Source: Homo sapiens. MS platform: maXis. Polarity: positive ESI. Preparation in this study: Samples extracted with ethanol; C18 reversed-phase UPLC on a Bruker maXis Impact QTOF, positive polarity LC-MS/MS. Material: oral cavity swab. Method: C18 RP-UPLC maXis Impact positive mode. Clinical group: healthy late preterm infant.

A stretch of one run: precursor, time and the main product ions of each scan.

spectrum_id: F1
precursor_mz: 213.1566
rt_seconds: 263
peak_list:
  77.043: 85
  95.053: 122
  105.039: 1000
  106.042: 85
  149.066: 431
  150.069: 56

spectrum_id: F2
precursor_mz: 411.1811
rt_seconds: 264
peak_list:
  91.059: 84
  95.055: 166
  95.092: 54
  105.038: 61
  105.076: 74
  107.091: 204
  121.107: 122
  125.067: 61
  125.101: 91
  131.091: 483
  132.097: 66
  137.105: 56
  149.103: 678
  150.108: 80
  163.082: 53
  167.114: 109
  209.128: 102
  215.032: 108
  231.109: 204
  257.053: 82
  267.065: 55
  273.114: 89
  291.133: 644
  292.139: 159
  351.157: 986
  352.162: 234
  409.244: 128
  411.180: 1000

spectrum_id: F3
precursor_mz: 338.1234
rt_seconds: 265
peak_list:
  95.054: 263
  105.039: 709
  107.088: 204
  111.084: 247
  149.067: 196
  163.089: 247
  167.084: 319
  179.007: 232
  195.110: 199
  197.019: 273
  202.108: 357
  215.035: 679
  230.081: 324
  255.100: 288
  267.065: 219
  285.074: 278
  285.157: 209
  291.124: 196
  335.199: 207
  336.200: 1000
  338.126: 643

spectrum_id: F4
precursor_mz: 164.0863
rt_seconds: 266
peak_list:
  77.043: 188
  95.054: 348
  96.058: 21
  105.040: 1000
  106.043: 81

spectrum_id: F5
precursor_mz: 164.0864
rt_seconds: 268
peak_list:
  77.043: 254
  95.054: 375
  105.040: 1000
  106.043: 93

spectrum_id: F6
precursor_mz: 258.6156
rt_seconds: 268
peak_list:
  77.045: 35
  79.060: 35
  95.054: 46
  96.057: 37
  105.039: 1000
  106.043: 115
  163.083: 467
  164.085: 44
  179.011: 52
  197.017: 48
  198.025: 56
  215.030: 276
  216.040: 48

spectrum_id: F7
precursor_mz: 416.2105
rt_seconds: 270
peak_list:
  89.064: 49
  99.050: 53
  105.039: 168
  106.044: 23
  145.057: 51
  149.067: 1000
  150.071: 71
  189.087: 20
  233.110: 60
  414.355: 65

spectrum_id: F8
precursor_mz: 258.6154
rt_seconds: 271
peak_list:
  77.043: 27
  95.054: 43
  105.039: 1000
  106.042: 89
  112.997: 20
  151.036: 21
  160.998: 82
  163.083: 322
  164.088: 40
  179.010: 185
  193.027: 26
  197.021: 383
  198.024: 32
  209.080: 24
  211.037: 45
  215.033: 640
  216.037: 55
  229.050: 29
  233.044: 30

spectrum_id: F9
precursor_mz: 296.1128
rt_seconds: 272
peak_list:
  95.090: 34
  105.039: 1000
  106.044: 34
  111.087: 41
  123.087: 41
  125.065: 36
  145.108: 102
  149.068: 145
  163.083: 391
  179.011: 165
  197.022: 365
  215.033: 452
  233.044: 37

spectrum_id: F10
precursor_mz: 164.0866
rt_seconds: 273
peak_list:
  77.043: 228
  95.054: 314
  96.058: 23
  105.040: 1000
  106.043: 75

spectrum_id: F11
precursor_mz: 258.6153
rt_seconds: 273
peak_list:
  77.043: 23
  95.054: 54
  105.039: 1000
  106.042: 113
  112.997: 21
  133.022: 31
  151.036: 31
  160.999: 109
  163.083: 303
  164.087: 38
  179.010: 257
  180.014: 22
  191.068: 27
  193.026: 23
  197.022: 435
  198.025: 37
  209.079: 30
  211.038: 42
  215.033: 716
  216.037: 68
  229.048: 39
  233.045: 44

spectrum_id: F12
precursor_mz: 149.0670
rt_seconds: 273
peak_list:
  77.043: 248
  95.054: 349
  96.057: 44
  105.040: 1000
  106.042: 77
  149.069: 135

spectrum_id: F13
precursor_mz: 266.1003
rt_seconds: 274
peak_list:
  77.043: 71
  81.038: 43
  95.054: 64
  105.039: 1000
  106.043: 70
  126.991: 35
  130.985: 144
  146.982: 51
  148.997: 178
  150.992: 589
  151.996: 69
  163.082: 126
  164.993: 55
  167.006: 34
  169.003: 333
  170.006: 42
  182.984: 33
  187.015: 44
  191.023: 127
  194.983: 69
  200.993: 45
  207.038: 37
  209.036: 353
  210.040: 71
  212.995: 168
  231.006: 55
  253.028: 207
  254.027: 36

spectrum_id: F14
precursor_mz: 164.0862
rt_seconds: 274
peak_list:
  77.043: 211
  95.053: 309
  105.040: 1000
  106.043: 81

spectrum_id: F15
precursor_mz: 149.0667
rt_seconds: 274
peak_list:
  77.043: 229
  78.045: 22
  95.054: 354
  105.040: 1000
  106.044: 56
  149.066: 132

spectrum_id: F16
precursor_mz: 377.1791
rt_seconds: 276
peak_list:
  105.039: 266
  133.024: 24
  145.076: 39
  157.060: 39
  160.999: 99
  166.066: 41
  173.058: 31
  177.075: 41
  179.010: 236
  191.068: 118
  197.021: 414
  197.093: 208
  198.026: 30
  206.098: 92
  209.078: 143
  215.033: 736
  216.036: 49
  233.045: 53
  237.055: 29
  255.065: 62
  258.114: 1000
  259.116: 52
  277.087: 79
  295.099: 435
  296.101: 52
  313.110: 245
  314.114: 44
  319.062: 29

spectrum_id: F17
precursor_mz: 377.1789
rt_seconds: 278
peak_list:
  105.039: 245
  145.077: 97
  154.083: 33
  160.999: 104
  173.056: 37
  179.010: 242
  189.052: 29
  191.068: 115
  197.021: 426
  197.093: 223
  198.025: 37
  206.098: 142
  207.063: 32
  209.079: 117
  215.032: 709
  216.036: 57
  233.044: 46
  237.054: 30
  255.066: 46
  258.113: 1000
  259.116: 48
  277.087: 97
  289.145: 29
  295.099: 540
  296.102: 66
  313.110: 296
  314.114: 41
  319.064: 36

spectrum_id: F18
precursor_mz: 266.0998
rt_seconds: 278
peak_list:
  77.045: 38
  81.036: 38
  105.040: 529
  126.990: 42
  130.985: 73
  132.980: 88
  146.982: 51
  148.997: 119
  150.991: 1000
  151.995: 64
  163.085: 52
  164.971: 57
  167.006: 48
  169.002: 545
  170.004: 42
  182.984: 53
  187.012: 71
  191.025: 105
  194.983: 82
  200.995: 50
  205.026: 58
  207.040: 55
  209.036: 262
  212.994: 342
  213.997: 40
  231.007: 117
  251.015: 38
  253.026: 351

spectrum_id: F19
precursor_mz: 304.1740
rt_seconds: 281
peak_list:
  105.039: 405
  131.007: 60
  160.997: 131
  179.009: 304
  191.066: 152
  197.020: 665
  198.025: 59
  209.079: 126
  213.088: 146
  215.032: 1000
  216.036: 89
  217.082: 68
  225.091: 71
  229.085: 99
  231.099: 359
  233.041: 76
  243.098: 109
  247.095: 200
  251.107: 178
  253.121: 61
  257.116: 67
  261.113: 64
  269.117: 503
  270.117: 59
  271.130: 110
  287.128: 833
  288.131: 128
  295.097: 127

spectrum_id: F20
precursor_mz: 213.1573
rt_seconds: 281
peak_list:
  67.059: 40
  77.043: 72
  79.059: 126
  81.075: 166
  83.053: 41
  91.060: 147
  93.074: 104
  95.053: 111
  95.091: 59
  105.039: 1000
  105.074: 67
  106.043: 78
  107.090: 60
  117.074: 46
  119.089: 30
  121.106: 36
  131.092: 82
  133.106: 46
  135.123: 36
  149.066: 415
  150.070: 38
  159.124: 39

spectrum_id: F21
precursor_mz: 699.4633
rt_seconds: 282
peak_list:
  269.117: 27
  287.128: 37
  351.198: 42
  353.240: 23
  367.191: 25
  367.228: 25
  369.210: 434
  370.214: 83
  387.221: 1000
  388.226: 198
  389.225: 34
  699.463: 140

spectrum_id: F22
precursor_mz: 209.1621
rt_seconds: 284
peak_list:
  77.043: 57
  95.053: 134
  105.038: 1000
  106.042: 22
  149.066: 448
  150.070: 23

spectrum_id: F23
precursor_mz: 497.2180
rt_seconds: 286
peak_list:
  117.074: 34
  175.118: 32
  259.104: 94
  261.120: 1000
  262.123: 120
  317.149: 32
  377.172: 54
  437.195: 103
  438.197: 25
  497.218: 103

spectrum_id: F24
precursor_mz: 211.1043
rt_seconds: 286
peak_list:
  77.043: 40
  95.053: 102
  105.038: 1000
  106.042: 72
  149.066: 542
  150.070: 39
  169.082: 66
  193.084: 35

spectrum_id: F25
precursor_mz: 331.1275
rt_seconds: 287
peak_list:
  105.038: 375
  106.042: 27
  125.103: 20
  149.065: 1000
  150.069: 106
  197.021: 33
  215.031: 70
  253.027: 24
  331.128: 354

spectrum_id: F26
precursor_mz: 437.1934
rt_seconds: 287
peak_list:
  131.090: 29
  133.106: 49
  147.086: 20
  157.106: 22
  175.118: 186
  176.122: 31
  193.129: 22
  235.142: 342
  236.146: 47
  317.147: 98
  377.171: 292
  378.173: 53
  435.178: 1000
  435.253: 56
  435.286: 57
  437.192: 124

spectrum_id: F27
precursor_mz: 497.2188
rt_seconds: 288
peak_list:
  117.075: 42
  133.107: 24
  175.119: 45
  257.124: 21
  259.103: 1000
  260.108: 157
  261.120: 761
  262.122: 81
  317.146: 37
  377.170: 78
  437.193: 124
  438.199: 32
  497.217: 137

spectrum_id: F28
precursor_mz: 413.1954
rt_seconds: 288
peak_list:
  81.072: 99
  83.090: 94
  97.105: 362
  101.101: 70
  105.036: 217
  107.090: 127
  113.065: 110
  117.074: 117
  121.070: 96
  125.100: 824
  131.090: 66
  133.108: 95
  135.088: 73
  145.107: 69
  149.065: 1000
  153.096: 108
  157.107: 72
  171.108: 348
  175.117: 135
  189.119: 594
  197.018: 90
  215.030: 128
  227.137: 347
  235.142: 147
  259.104: 124
  261.119: 234
  285.078: 127
  296.108: 81

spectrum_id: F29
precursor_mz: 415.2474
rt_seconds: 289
peak_list:
  79.059: 51
  81.074: 72
  83.052: 39
  83.089: 246
  93.074: 59
  97.105: 596
  105.037: 126
  107.089: 256
  109.107: 38
  119.091: 48
  125.101: 1000
  126.106: 63
  135.083: 106
  143.112: 61
  149.064: 195
  153.097: 94
  171.109: 241
  189.119: 527
  190.124: 58
  197.019: 52
  215.029: 66
  227.136: 292
  245.148: 53
  259.105: 59
  261.120: 271
  262.121: 38
  296.110: 48
  415.247: 350

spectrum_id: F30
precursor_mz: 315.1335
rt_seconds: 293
peak_list:
  105.038: 351
  106.042: 22
  149.065: 1000
  150.069: 89
  153.076: 65
  181.070: 28
  209.067: 282
  210.071: 34
  245.078: 25
  253.095: 65

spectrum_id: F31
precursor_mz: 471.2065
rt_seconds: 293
peak_list:
  125.100: 55
  149.066: 44
  158.159: 54
  163.118: 36
  189.119: 34
  209.057: 48
  227.066: 144
  227.135: 81
  228.067: 32
  233.087: 340
  245.078: 599
  245.148: 93
  246.085: 37
  259.100: 110
  261.119: 1000
  262.121: 184
  263.089: 595
  264.093: 93
  265.088: 31
  281.100: 35
  283.094: 68
  301.106: 607
  302.112: 88
  319.116: 231
  415.179: 50
  453.194: 32
  469.251: 56
  471.206: 702

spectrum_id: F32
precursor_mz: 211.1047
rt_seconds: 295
peak_list:
  77.042: 55
  95.053: 109
  105.038: 1000
  106.041: 71
  149.066: 432
  150.067: 29

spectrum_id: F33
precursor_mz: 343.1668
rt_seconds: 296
peak_list:
  93.074: 40
  95.055: 32
  97.067: 31
  105.037: 938
  105.074: 22
  106.040: 85
  107.090: 33
  109.069: 24
  133.106: 23
  139.082: 32
  147.122: 23
  149.065: 32
  149.103: 21
  153.098: 24
  163.081: 1000
  164.084: 116
  167.110: 23
  179.005: 23
  189.117: 20
  193.127: 43
  197.017: 27
  211.069: 24
  211.139: 24
  215.031: 53
  245.080: 22
  285.074: 36
  285.111: 24
  293.221: 28

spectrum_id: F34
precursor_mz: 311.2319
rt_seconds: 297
peak_list:
  79.058: 54
  83.053: 53
  93.073: 89
  95.053: 120
  95.091: 129
  97.069: 60
  105.037: 609
  105.074: 87
  107.091: 79
  109.104: 92
  123.084: 59
  125.064: 70
  133.107: 101
  135.086: 61
  135.122: 60
  139.116: 64
  145.103: 60
  149.065: 1000
  149.100: 64
  151.115: 104
  155.110: 55
  165.099: 56
  179.112: 54
  193.129: 86
  215.031: 103
  235.096: 131
  293.220: 144
  309.213: 57

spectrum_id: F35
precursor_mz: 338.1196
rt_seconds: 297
peak_list:
  99.047: 234
  105.038: 908
  109.105: 252
  135.086: 481
  150.990: 316
  163.082: 252
  197.019: 442
  215.029: 668
  247.096: 509
  285.075: 306
  285.105: 206
  335.202: 231
  336.197: 666
  336.265: 329
  338.119: 1000

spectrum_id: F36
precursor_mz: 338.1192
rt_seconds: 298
peak_list:
  95.085: 150
  105.037: 707
  135.083: 141
  149.064: 1000
  150.988: 225
  153.096: 241
  157.092: 236
  197.018: 315
  212.992: 245
  215.031: 590
  217.086: 147
  285.109: 200
  336.194: 239
  336.230: 185
  338.118: 592

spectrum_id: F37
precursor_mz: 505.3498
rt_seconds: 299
peak_list:
  105.038: 21
  125.100: 47
  145.105: 16
  149.063: 42
  163.117: 25
  181.129: 32
  189.117: 43
  191.116: 18
  197.018: 28
  227.136: 115
  233.087: 62
  245.150: 40
  261.116: 60
  265.109: 21
  265.152: 43
  267.059: 22
  267.103: 19
  267.165: 57
  283.163: 21
  285.077: 29
  285.109: 42
  286.110: 24
  291.116: 16
  293.178: 19
  301.176: 19
  471.276: 40
  503.315: 70
  505.351: 1000

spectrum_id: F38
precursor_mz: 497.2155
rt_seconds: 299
peak_list:
  105.075: 28
  131.091: 51
  133.105: 34
  147.086: 26
  149.067: 30
  155.094: 26
  157.109: 29
  173.103: 71
  175.117: 58
  215.031: 32
  233.127: 53
  257.124: 48
  259.102: 50
  261.118: 1000
  262.123: 124
  267.063: 25
  285.077: 35
  285.113: 43
  303.038: 26
  317.147: 41
  375.149: 37
  377.169: 96
  378.173: 37
  435.178: 31
  437.193: 177
  438.195: 41
  495.310: 38
  497.215: 113

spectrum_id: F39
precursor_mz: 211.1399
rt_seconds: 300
peak_list:
  77.042: 56
  79.057: 25
  81.073: 31
  82.994: 21
  91.057: 22
  95.052: 171
  105.038: 1000
  106.041: 75
  149.065: 404
  150.068: 38

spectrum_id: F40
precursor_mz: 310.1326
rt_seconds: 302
peak_list:
  71.017: 110
  93.071: 58
  95.090: 51
  100.025: 93
  105.037: 201
  107.090: 69
  109.070: 61
  109.105: 43
  116.020: 278
  118.034: 219
  121.104: 67
  123.085: 59
  125.098: 49
  127.119: 61
  133.105: 70
  135.085: 47
  149.064: 48
  149.102: 72
  151.115: 65
  163.081: 47
  165.095: 95
  166.962: 1000
  168.958: 45
  179.007: 76
  197.020: 83
  205.128: 63
  215.030: 108
  293.224: 54

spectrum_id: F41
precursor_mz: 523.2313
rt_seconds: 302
peak_list:
  117.074: 156
  143.091: 113
  145.105: 66
  157.108: 45
  159.124: 79
  183.122: 66
  191.114: 48
  197.022: 51
  201.134: 173
  215.029: 82
  223.118: 84
  261.117: 50
  261.158: 67
  283.138: 115
  285.075: 112
  295.096: 48
  313.108: 124
  331.072: 119
  343.161: 200
  403.186: 241
  404.184: 80
  463.160: 65
  463.209: 844
  464.209: 248
  520.310: 80
  521.327: 131
  521.355: 152
  523.232: 1000

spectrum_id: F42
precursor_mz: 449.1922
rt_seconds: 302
peak_list:
  105.035: 15
  107.089: 11
  125.100: 28
  139.116: 25
  149.066: 25
  151.073: 12
  163.081: 22
  167.110: 11
  189.119: 18
  197.021: 11
  203.132: 17
  215.030: 15
  227.135: 34
  233.082: 10
  241.152: 23
  245.148: 29
  247.090: 13
  257.107: 12
  259.164: 39
  285.075: 11
  327.145: 15
  333.104: 174
  334.111: 24
  351.229: 12
  411.244: 11
  447.243: 20
  447.291: 22
  449.192: 1000

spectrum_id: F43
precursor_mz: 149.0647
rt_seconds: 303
peak_list:
  77.041: 236
  95.052: 396
  96.055: 53
  105.039: 1000
  106.041: 99
  149.064: 115

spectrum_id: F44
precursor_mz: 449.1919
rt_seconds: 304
peak_list:
  97.105: 11
  105.037: 12
  109.106: 8
  121.105: 22
  125.099: 27
  139.116: 20
  147.121: 9
  149.064: 20
  163.082: 10
  171.108: 19
  189.120: 28
  203.136: 20
  215.028: 17
  227.136: 31
  233.084: 24
  241.153: 15
  245.145: 39
  246.152: 11
  257.107: 10
  259.164: 32
  261.118: 7
  333.106: 246
  334.106: 56
  411.252: 11
  429.262: 11
  447.249: 26
  447.290: 18
  449.192: 1000

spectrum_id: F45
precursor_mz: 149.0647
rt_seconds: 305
peak_list:
  77.041: 177
  78.043: 24
  95.053: 346
  105.038: 1000
  106.043: 74
  149.065: 222

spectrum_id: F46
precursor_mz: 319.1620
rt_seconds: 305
peak_list:
  105.039: 60
  116.989: 20
  149.065: 36
  150.070: 38
  151.074: 59
  161.103: 20
  163.079: 24
  197.017: 29
  197.121: 176
  198.121: 22
  215.029: 66
  319.162: 1000

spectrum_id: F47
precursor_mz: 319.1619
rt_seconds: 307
peak_list:
  105.038: 104
  149.065: 137
  150.068: 92
  151.069: 83
  179.002: 28
  197.020: 79
  197.121: 187
  215.029: 84
  267.059: 35
  319.161: 1000

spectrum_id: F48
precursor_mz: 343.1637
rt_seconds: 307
peak_list:
  91.056: 25
  95.054: 29
  95.087: 39
  97.104: 22
  105.037: 1000
  106.040: 60
  107.089: 42
  109.106: 23
  121.105: 30
  123.084: 27
  149.063: 126
  150.070: 23
  151.116: 35
  163.081: 909
  163.116: 21
  164.084: 75
  165.098: 25
  215.027: 59
  226.225: 53
  285.078: 21
  341.279: 24

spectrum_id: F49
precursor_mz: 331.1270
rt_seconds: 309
peak_list:
  105.037: 312
  113.063: 31
  121.032: 963
  122.036: 68
  149.064: 1000
  150.068: 91
  165.060: 977
  166.063: 93

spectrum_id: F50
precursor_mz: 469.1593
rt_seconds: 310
peak_list:
  105.038: 11
  121.033: 5
  129.056: 14
  149.065: 27
  150.068: 5
  163.080: 6
  165.101: 5
  179.005: 6
  189.114: 6
  215.028: 9
  233.050: 6
  233.084: 88
  234.083: 6
  261.118: 127
  262.120: 13
  277.075: 18
  285.075: 7
  295.092: 5
  347.123: 11
  381.106: 15
  382.110: 8
  466.262: 11
  467.274: 8
  469.160: 1000

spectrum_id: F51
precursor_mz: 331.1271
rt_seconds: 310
peak_list:
  105.037: 278
  106.040: 31
  113.063: 46
  121.032: 255
  149.064: 1000
  150.068: 77
  165.060: 321
  166.064: 21
